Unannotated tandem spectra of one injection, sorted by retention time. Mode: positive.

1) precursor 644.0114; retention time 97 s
113.9944 7
194.8559 6
309.9506 6
332.9529 6
455.9880 10
538.0305 10
540.0026 10
582.0115 13
602.0190 67
603.0354 13
611.9644 6
637.9641 7
640.9768 9
644.0099 100

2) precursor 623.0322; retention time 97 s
289.9438 8
331.9534 10
351.9579 8
393.9712 20
413.9768 16
415.9710 13
455.9869 19
457.9823 6
475.9927 23
477.9899 38
540.0059 100
541.0082 11
558.0158 34
623.0322 97

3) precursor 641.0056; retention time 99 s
283.0903 5
308.0013 6
455.9883 6
456.9006 7
475.9755 7
517.0928 6
518.0020 9
540.0107 11
582.0195 11
602.0269 100
603.0241 21
622.0452 6
630.9960 8
640.9976 17

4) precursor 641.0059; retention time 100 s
163.0392 5
238.0428 5
268.9202 6
331.0171 5
370.9185 5
455.9645 5
477.9948 6
517.9949 7
582.0054 8
602.0237 100
602.9340 5
603.0186 20
603.0533 10
622.0228 5

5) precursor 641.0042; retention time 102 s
287.9515 4
340.0458 4
365.1011 5
455.9932 8
520.0106 6
539.9899 6
562.0084 6
562.0392 5
582.0101 11
602.0217 100
603.0240 16
637.9678 5
639.4173 4
640.9993 20

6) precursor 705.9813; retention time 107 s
219.1065 8
303.9795 8
442.0179 8
464.7953 8
582.0296 10
602.0294 46
603.0236 18
613.1207 6
644.0155 100
645.0150 21
646.0188 6
649.3745 8
685.9756 10
705.9806 45

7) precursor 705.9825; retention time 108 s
351.0193 6
370.2025 5
477.9818 14
539.9942 6
582.0360 5
602.0199 35
603.0283 7
617.9749 5
622.0195 8
644.0127 100
645.0114 20
646.0077 12
685.9675 11
705.9831 59

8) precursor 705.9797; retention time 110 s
393.9633 5
527.7750 5
582.0187 23
583.0110 5
602.0223 32
603.0015 5
622.0399 9
642.0527 5
644.0157 100
645.0331 14
646.0264 5
685.9760 11
686.9954 5
705.9769 54

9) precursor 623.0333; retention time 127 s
289.9462 6
331.9557 10
351.9635 8
393.9736 22
413.9795 12
415.9742 13
455.9892 18
457.9860 7
475.9952 20
477.9913 38
540.0095 100
541.0126 12
558.0215 33
623.0358 95

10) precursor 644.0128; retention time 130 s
122.9931 8
256.0615 9
268.1174 7
393.9549 8
455.9923 8
517.9930 7
538.0194 8
546.8952 8
582.0287 16
602.0233 75
603.0329 22
604.0306 10
635.9760 7
644.0118 100

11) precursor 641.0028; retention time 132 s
155.0008 5
186.0905 6
213.1216 6
272.0797 4
456.0065 5
476.9896 6
518.0011 6
540.0253 8
562.0051 5
602.0256 100
603.0298 11
604.0413 10
638.0180 6
641.0095 9

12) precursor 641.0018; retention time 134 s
225.0417 4
248.9798 4
327.9899 4
455.9890 5
469.5371 3
520.1535 4
522.2761 4
538.0172 5
539.9946 9
551.0854 4
582.0233 6
602.0212 100
603.0255 12
604.0449 4

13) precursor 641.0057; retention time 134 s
125.9929 5
244.1281 4
266.9957 4
337.2000 5
416.9527 4
432.0395 4
455.9901 8
476.9863 4
540.0065 7
582.0328 8
602.0294 100
603.0195 18
637.9754 8
641.0020 5

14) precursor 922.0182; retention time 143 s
301.0730 100
302.0913 22
303.0816 8
319.0910 5
346.0393 5
507.7899 4
534.0090 5
550.7880 4
623.0193 5
644.0135 5
691.2042 5
701.0977 6
789.9722 6
922.0087 80

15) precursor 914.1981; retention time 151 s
281.0474 3
291.1574 9
292.1581 4
293.1317 9
293.1723 100
294.1746 15
301.0789 2
309.1703 2
381.0573 2
384.1741 2
404.6753 3
644.0078 20
655.4163 2
671.2365 2

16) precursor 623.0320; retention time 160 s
289.9446 7
331.9541 13
351.9607 8
393.9707 24
413.9767 14
415.9719 14
455.9876 18
457.9841 6
475.9932 23
477.9887 37
540.0068 100
541.0097 11
558.0158 36
623.0324 92

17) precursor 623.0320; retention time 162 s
289.9431 7
331.9538 12
351.9568 8
393.9701 21
413.9758 14
415.9727 15
455.9871 22
457.9832 6
475.9944 23
477.9897 42
540.0067 100
541.0082 12
558.0162 32
623.0323 98

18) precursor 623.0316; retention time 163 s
289.9412 7
331.9542 10
351.9600 8
393.9702 22
413.9766 14
415.9731 13
455.9890 19
457.9829 7
475.9957 21
477.9896 38
540.0081 100
541.0103 10
558.0173 31
623.0338 98

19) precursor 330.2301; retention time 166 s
95.0885 12
110.0729 22
115.0427 17
116.1083 100
123.1161 30
142.1213 26
166.0651 13
171.1488 28
173.1276 12
237.1304 22
261.1348 11
284.0926 56
285.0921 19
330.2287 18

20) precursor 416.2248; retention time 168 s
102.0941 5
115.0400 6
123.1191 17
129.1054 5
145.0446 6
159.0669 23
176.0928 5
202.1066 49
203.1127 6
216.1242 100
217.1255 13
242.1381 7
317.0891 5
416.2258 9

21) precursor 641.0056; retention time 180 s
110.0719 8
144.0656 10
213.1247 10
217.1193 12
230.1391 9
298.1916 7
341.1602 10
374.0808 10
538.0051 7
562.0029 11
602.0175 100
603.0393 13
622.0370 8
623.2650 7

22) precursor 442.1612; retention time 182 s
110.0701 8
116.0685 7
133.0897 7
166.0496 100
167.0533 13
186.0925 58
187.1051 11
193.1362 19
204.0641 32
230.0615 7
232.0616 10
263.0219 7
323.0895 8
379.1400 7

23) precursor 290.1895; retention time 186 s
102.0937 26
103.0947 6
123.1186 15
128.1062 7
145.0507 34
159.0651 6
162.0745 6
177.1264 5
183.1488 5
202.1078 100
203.1111 5
204.1028 5
228.1245 9
275.1749 5

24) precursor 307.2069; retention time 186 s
99.0495 6
102.0938 6
115.0397 5
116.1079 49
123.1164 28
142.1253 6
145.0508 10
159.0643 27
198.1834 7
202.1075 100
203.1097 11
216.1222 50
228.1248 7
284.1793 5

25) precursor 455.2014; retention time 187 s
119.0367 4
120.0825 5
132.0822 56
133.0890 6
178.0872 100
179.0876 17
200.1411 26
202.1051 6
228.1326 11
278.1024 14
291.1646 6
296.1127 80
297.1157 19
455.2016 8

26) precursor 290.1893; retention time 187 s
102.0915 18
123.1164 18
124.0797 4
145.0495 36
193.1418 5
202.1073 100
203.1132 8
204.1097 4
228.1189 6
245.1490 7
246.1392 5
256.0613 5
272.0564 5
284.1907 11

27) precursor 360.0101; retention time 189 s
145.0338 34
178.0576 29
201.1194 50
202.1090 57
219.1156 55
223.1573 42
246.0401 57
255.0765 100
256.0799 27
319.6671 27
327.0575 28
328.0552 34
337.2140 49
341.1981 31

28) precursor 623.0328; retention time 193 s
289.9434 7
331.9529 11
351.9604 9
393.9698 21
413.9757 14
415.9724 13
455.9879 19
457.9815 6
475.9927 22
477.9899 39
540.0063 100
541.0108 12
558.0172 31
623.0320 90

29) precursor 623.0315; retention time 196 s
331.9529 10
351.9595 7
353.9553 5
393.9708 21
413.9765 14
415.9712 13
455.9870 17
457.9851 6
475.9926 23
477.9886 39
540.0052 100
541.0091 13
558.0161 29
623.0316 96

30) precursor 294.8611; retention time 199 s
102.0915 22
123.1185 22
143.0933 5
145.0506 33
159.0647 12
202.1087 100
203.1157 6
216.1246 33
217.1264 5
227.1378 10
228.1219 5
245.1446 16
284.1814 7
293.1750 5

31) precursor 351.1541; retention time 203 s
117.0361 4
141.0989 2
145.0313 3
166.0528 5
177.0512 3
178.0502 76
179.0580 4
187.0561 3
192.0291 4
192.0668 25
193.0700 4
234.1129 100
235.1218 7
236.1193 3

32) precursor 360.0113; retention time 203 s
123.1169 18
145.0511 14
159.0659 43
160.0688 5
176.0873 8
187.1500 7
202.1071 65
203.1167 15
216.1219 100
217.1252 15
228.1398 6
233.0596 6
245.1516 6
324.2190 9

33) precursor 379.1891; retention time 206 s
109.1028 10
127.1155 14
143.0890 25
159.0834 100
160.0859 13
161.0994 62
162.1027 13
187.1168 16
188.0398 14
216.1247 15
233.1214 16
248.1306 13
249.0528 11
250.1434 10

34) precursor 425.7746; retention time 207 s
123.1200 18
145.0506 19
162.0770 10
163.0473 16
177.0552 92
178.0583 9
184.1312 12
202.1084 100
203.1073 10
245.1501 13
265.1550 25
367.2654 11
384.7336 11
425.7787 10

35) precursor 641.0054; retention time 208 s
160.1026 6
161.0925 7
169.1355 7
213.1264 7
249.1149 7
273.0644 6
288.1602 6
329.2234 6
388.1504 7
582.0162 17
602.0178 100
603.0301 8
622.0253 9
641.0004 7

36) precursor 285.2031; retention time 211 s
99.0449 3
107.0864 2
123.1191 4
138.1308 5
145.0509 13
165.0175 3
170.1006 4
184.1329 32
202.1078 27
209.1266 3
216.1058 100
217.1068 4
245.1532 3
285.2034 54

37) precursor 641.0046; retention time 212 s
177.0515 13
213.1208 9
234.1133 12
285.2071 18
291.1205 8
393.9608 8
443.0926 7
518.0151 8
577.0960 8
582.0054 8
602.0184 100
603.0315 15
638.3317 8
641.0031 10

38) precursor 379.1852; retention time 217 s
147.0452 8
166.0499 26
167.0516 2
178.0501 23
179.0540 3
192.0677 2
202.1086 2
220.0982 100
221.1020 15
222.1050 2
234.1138 34
235.1150 5

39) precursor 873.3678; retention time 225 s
433.1717 22
434.1765 6
463.1829 100
464.1862 26
465.1899 4

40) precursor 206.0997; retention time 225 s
103.0596 4
117.0335 13
119.0507 28
134.0359 7
145.0290 33
146.0334 6
147.0444 100
148.0465 7
149.0602 18
150.0669 6
162.0317 6
163.0374 6
177.0545 50
178.0596 5

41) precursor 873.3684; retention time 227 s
433.1725 84
434.1758 20
435.1805 3
463.1830 100
464.1862 28
465.1897 4

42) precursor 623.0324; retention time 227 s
331.9533 11
351.9591 8
353.9546 6
393.9693 21
413.9753 16
415.9708 16
455.9858 18
457.9828 7
475.9925 21
477.9889 41
540.0052 98
541.0103 13
558.0167 33
623.0327 100

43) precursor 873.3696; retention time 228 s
177.0544 11
183.1502 6
213.1198 7
265.1586 14
303.1293 6
387.1512 7
433.1130 6
433.1736 94
434.1725 29
435.1646 6
463.1822 100
464.1852 23
465.1975 13
557.2567 8

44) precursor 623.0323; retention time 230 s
289.9437 7
331.9529 10
351.9595 7
393.9699 22
413.9770 14
415.9720 14
455.9865 19
457.9828 8
475.9924 21
477.9887 41
540.0060 100
541.0087 14
558.0160 31
623.0327 95

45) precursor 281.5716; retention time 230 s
120.0448 30
145.0518 23
177.0550 48
202.1083 62
213.0661 22
223.0714 24
237.0649 34
240.0772 32
251.0674 56
252.0756 100
254.0090 33
255.0784 28
268.0540 26
273.0673 21

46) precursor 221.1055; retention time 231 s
107.0544 5
117.0345 25
120.0450 15
135.0446 5
145.0294 63
146.0314 7
147.0412 7
149.0599 12
162.0323 5
163.0394 20
177.0554 100
178.0606 16
197.0709 6
207.0660 6

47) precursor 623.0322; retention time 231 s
289.9420 8
331.9522 13
351.9582 10
393.9698 25
413.9754 15
415.9713 15
455.9870 22
457.9818 7
475.9929 24
477.9885 40
540.0055 100
541.0085 13
558.0161 35
623.0317 98

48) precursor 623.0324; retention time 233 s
289.9422 7
331.9532 11
351.9594 10
393.9709 23
413.9772 14
415.9723 15
455.9878 20
457.9834 7
475.9939 23
477.9898 41
540.0060 95
541.0099 13
558.0167 36
623.0334 100

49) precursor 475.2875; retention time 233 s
178.0544 4
199.0341 4
201.1251 3
261.1287 17
275.1088 34
276.1162 4
301.1492 8
457.2816 36
458.2811 12
461.1673 4
462.1739 13
463.1747 5
473.2712 4
475.2855 100

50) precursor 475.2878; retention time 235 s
217.1055 3
275.1101 100
276.1141 11
277.1158 2
399.2746 4
417.2827 5
439.2652 21
440.2680 6
457.2768 61
458.2789 15
459.2818 3
475.2877 100

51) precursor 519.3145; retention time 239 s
261.1333 5
319.1355 73
320.1411 13
425.2914 1
443.2923 2
461.3047 3
483.2927 15
484.2957 3
501.3029 44
502.3090 13
503.3137 1
519.3134 100

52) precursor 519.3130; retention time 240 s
261.1307 4
301.1284 2
305.1566 2
319.1353 82
320.1382 13
321.1386 2
427.2298 2
443.3019 2
461.3083 3
483.2904 17
484.2928 5
501.3049 43
502.3037 8
519.3138 100

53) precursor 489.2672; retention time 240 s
145.0247 8
177.0535 10
204.0697 11
213.0662 10
217.1105 10
232.0975 30
234.1110 30
235.1160 13
265.1021 7
275.1084 91
431.2714 9
471.2548 33
472.2534 8
489.2669 100

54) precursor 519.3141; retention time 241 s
165.0209 2
177.0547 5
178.0587 4
185.1028 3
319.1359 59
320.1395 8
443.3091 4
445.2401 3
461.3110 5
483.2985 7
501.3041 32
502.3102 9
517.3043 3
519.3142 100

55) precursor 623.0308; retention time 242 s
213.1224 41
268.0950 41
296.0898 12
331.9526 12
351.9569 11
393.9680 22
413.9755 15
415.9698 13
455.9847 20
475.9912 21
477.9872 36
540.0031 100
558.0140 34
623.0291 98

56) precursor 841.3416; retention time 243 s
119.0485 3
177.0590 6
196.1311 3
197.1342 3
199.0536 4
297.1292 3
325.1102 4
464.1759 3
585.1305 3
622.0201 3
838.4137 3
839.3247 9
839.3902 4
841.3428 100

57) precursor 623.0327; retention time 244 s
213.1227 26
268.0964 24
331.9544 12
351.9584 11
393.9690 25
413.9762 12
415.9710 14
455.9864 20
475.9923 25
477.9873 40
540.0038 98
541.0068 11
558.0148 35
623.0287 100

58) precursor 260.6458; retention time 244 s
95.0510 10
102.0937 8
107.0473 13
125.0145 8
126.0245 18
127.0320 18
170.0734 38
177.1276 36
185.0978 100
186.1006 9
202.1031 10
229.0847 22
230.0989 12
235.1295 40

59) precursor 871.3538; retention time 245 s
147.0439 1
167.0700 1
177.0546 1
178.0611 1
213.1259 1
247.0930 3
265.1536 1
439.1789 1
463.1848 1
565.1960 1
853.3359 1
856.3207 1
869.3313 3
871.3511 100

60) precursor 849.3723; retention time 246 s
147.0438 36
177.0542 100
178.0581 17
248.1240 8
323.0912 63
324.0932 16
411.1933 24
439.1838 70
440.1903 23
557.2283 8
585.2208 16
586.2265 9
587.2369 8
615.2269 15

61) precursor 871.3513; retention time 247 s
149.0621 2
177.0517 11
196.0829 2
209.1340 2
264.1499 2
291.1345 3
310.1818 3
362.1831 2
414.2089 3
439.1924 2
463.1806 2
545.1990 2
615.2404 3
871.3549 100

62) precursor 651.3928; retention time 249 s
147.0441 4
177.0530 14
201.0549 7
213.0588 5
268.0961 8
313.1145 4
335.0943 13
336.0945 4
367.1127 13
451.2163 9
615.3578 5
616.3652 3
633.3794 16
651.3893 100

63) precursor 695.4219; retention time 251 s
117.0336 6
145.9834 5
177.0547 9
186.1101 5
213.1459 4
232.0527 7
247.0735 5
323.1178 5
356.1106 6
495.2345 9
497.2342 5
677.3851 7
677.4184 14
695.4158 100

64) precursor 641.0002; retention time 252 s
116.1069 8
166.1666 8
177.0580 26
178.0549 10
245.1178 8
298.9954 8
301.1078 9
387.1513 10
512.2178 8
563.0319 9
602.0230 100
607.2743 18
637.4305 8
639.2285 9

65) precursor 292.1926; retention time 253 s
123.1117 16
143.0968 16
145.0514 34
147.1234 8
169.1033 17
174.1057 8
202.1093 100
216.1294 24
227.1443 12
228.1233 24
233.0697 8
253.1651 8
265.1356 9
284.1824 16

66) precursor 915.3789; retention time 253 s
131.0961 4
177.0568 5
181.0490 4
194.0869 4
229.1125 4
297.0509 4
385.1820 4
463.1862 5
478.1002 5
643.9960 8
689.1580 4
913.3034 8
913.3754 7
915.3717 100

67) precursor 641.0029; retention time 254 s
120.0827 9
181.0457 15
191.0665 25
355.1281 13
385.1314 11
539.9890 9
580.2023 9
582.0185 11
602.0195 100
603.0250 29
607.2762 16
620.2289 10
639.2932 11
640.9947 20

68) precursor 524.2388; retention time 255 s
147.0502 3
149.0640 3
166.0466 4
177.0594 3
178.0495 16
179.0508 3
192.0648 6
202.1065 2
234.1121 100
235.1181 13
285.1918 2

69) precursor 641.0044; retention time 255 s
141.1046 11
145.0302 14
177.0535 23
181.0543 11
191.0650 15
193.0572 19
213.1145 11
312.0782 11
355.1258 14
355.1905 10
417.1484 11
602.0262 100
607.2761 11
639.2407 22

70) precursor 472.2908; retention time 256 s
101.0263 8
102.0941 7
123.1197 27
145.0531 9
159.0647 21
201.1127 11
202.1055 12
216.1226 100
217.1234 11
258.1691 41
259.1711 9
275.1115 38
371.2188 9
457.2778 22

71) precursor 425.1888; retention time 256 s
145.0283 45
147.0443 63
149.0612 11
177.0543 100
202.1063 19
232.1006 10
268.0967 25
312.0860 12
319.0639 18
323.0941 10
325.1082 22
351.0880 90
352.0889 17
353.0853 10

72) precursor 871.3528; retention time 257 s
145.0346 7
177.0581 12
179.0658 4
184.0976 4
353.1174 6
398.0530 4
433.1734 4
463.1870 6
464.1839 5
605.1630 5
611.2388 5
622.0261 5
869.3534 7
871.3563 100

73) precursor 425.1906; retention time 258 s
119.0470 11
123.1173 15
145.0289 49
147.0468 43
177.0543 100
178.0582 16
202.1152 15
265.0854 14
268.0951 11
293.0820 12
307.0959 10
323.0941 13
325.1093 34
351.0887 38

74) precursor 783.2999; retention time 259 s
147.0428 4
177.0524 4
200.0472 2
201.1283 2
213.1250 3
292.0641 2
344.1222 2
351.0818 2
422.1531 2
441.2043 2
493.1604 2
621.6672 2
781.2941 2
783.2948 100

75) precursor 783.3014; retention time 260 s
146.0618 6
147.0448 19
161.0938 19
177.0544 16
178.0550 6
231.0659 7
234.1156 6
258.1418 37
259.1461 9
265.1595 5
268.0938 16
296.0930 23
297.0925 6
783.2956 100

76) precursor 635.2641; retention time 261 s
144.0818 10
145.0303 6
147.0433 8
177.0557 17
216.1285 7
227.0033 6
243.0150 6
263.1466 6
265.1621 9
281.0135 6
329.1249 100
330.1295 34
381.1251 6
437.1242 6

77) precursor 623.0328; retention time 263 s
289.9440 7
331.9545 13
351.9582 6
393.9712 18
413.9753 14
415.9722 11
455.9893 19
457.9827 5
475.9926 19
477.9888 38
540.0068 92
541.0093 12
558.0161 34
623.0313 100

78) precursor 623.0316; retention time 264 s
289.9426 6
331.9521 11
351.9596 9
393.9702 20
413.9788 12
415.9714 13
455.9872 18
457.9833 5
475.9942 21
477.9885 39
540.0063 94
541.0089 12
558.0170 29
623.0323 100

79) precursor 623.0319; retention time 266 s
289.9418 6
331.9531 9
351.9604 9
393.9691 21
413.9758 13
415.9719 12
455.9872 19
457.9848 7
475.9931 21
477.9899 37
540.0061 100
541.0087 11
558.0166 31
623.0322 99

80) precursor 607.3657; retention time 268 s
149.0593 6
158.0575 6
166.0503 10
177.0572 21
235.1132 6
337.1920 7
403.1309 6
407.1890 15
408.1923 9
438.1374 7
549.3536 11
589.3587 13
590.3604 10
607.3693 100

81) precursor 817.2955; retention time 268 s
147.0453 9
175.0452 3
177.0533 23
213.0557 5
280.1212 3
335.0877 7
367.1165 13
368.1209 3
653.2440 11
654.2468 8
813.3131 4
814.3044 5
815.3291 3
817.2958 100

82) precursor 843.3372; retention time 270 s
145.0294 13
177.0541 100
178.0586 13
209.0791 5
213.0566 12
214.0561 5
247.1187 5
263.1389 6
264.1486 4
265.1524 5
335.0901 17
353.1029 18
367.1172 19
368.1206 4

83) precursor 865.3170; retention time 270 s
130.0737 6
146.0611 7
147.0495 9
177.0577 29
221.1232 6
246.1076 5
392.2425 6
461.1620 11
462.1774 11
463.1783 12
464.1761 6
527.0555 6
626.2585 8
865.3191 100

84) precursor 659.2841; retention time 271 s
145.0279 13
149.0575 4
177.0552 100
178.0579 15
248.1301 4
265.1555 4
323.0940 7
325.1032 6
352.0959 3
439.1872 7
440.1837 5
465.1643 3
587.2373 4
615.2355 3

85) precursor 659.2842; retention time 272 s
145.0296 15
149.0584 3
177.0554 100
178.0607 11
265.1578 8
308.0685 5
323.0898 3
325.1083 3
341.1109 2
439.1822 7
440.1893 3
602.0185 4
615.2302 3
641.0090 3

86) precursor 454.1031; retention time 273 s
138.0668 4
146.0641 4
147.0832 4
177.0546 8
215.0580 5
230.0841 4
342.0860 19
367.0993 4
384.0945 5
411.0837 28
412.0882 9
426.1078 100
427.1125 31
454.1016 76

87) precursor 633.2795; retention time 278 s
145.0305 22
147.0441 10
167.0694 9
177.0543 66
178.0631 10
181.0516 13
183.0419 9
187.0759 12
194.0970 9
215.0688 100
259.0757 11
319.0962 15
369.1342 38
370.1334 14

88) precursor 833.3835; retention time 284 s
145.0305 18
177.0554 100
178.0578 26
211.1128 12
213.1280 82
214.1231 14
215.1336 8
265.1538 79
266.1558 18
291.1359 12
375.1824 19
441.1979 44
442.2112 9
443.2202 8

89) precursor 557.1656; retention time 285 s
109.0266 4
140.0530 4
145.0278 20
147.0443 7
148.0483 3
149.0606 5
169.0504 21
170.0561 3
177.0551 100
178.0587 14
315.1029 3
320.1162 3
325.1068 4
347.0673 4

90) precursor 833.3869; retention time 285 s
145.0290 8
177.0545 100
178.0591 8
211.1119 38
212.1198 10
213.1264 14
248.1296 5
265.1542 26
266.1568 4
291.1312 5
373.1591 4
441.2016 31
637.3129 4
644.0036 4

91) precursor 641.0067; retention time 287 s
147.0457 19
149.0957 13
177.0561 77
178.0553 18
216.1177 13
383.1733 15
418.1301 18
439.1837 13
463.1729 23
464.1909 12
475.0233 14
602.0185 100
603.0200 23
639.2327 62

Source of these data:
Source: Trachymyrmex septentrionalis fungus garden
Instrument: maXis
Run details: material: fungus garden; extract: dichloromethane:methanol 2:1; method: C18 reversed phase, ESI positive, maXis Q-TOF
Project: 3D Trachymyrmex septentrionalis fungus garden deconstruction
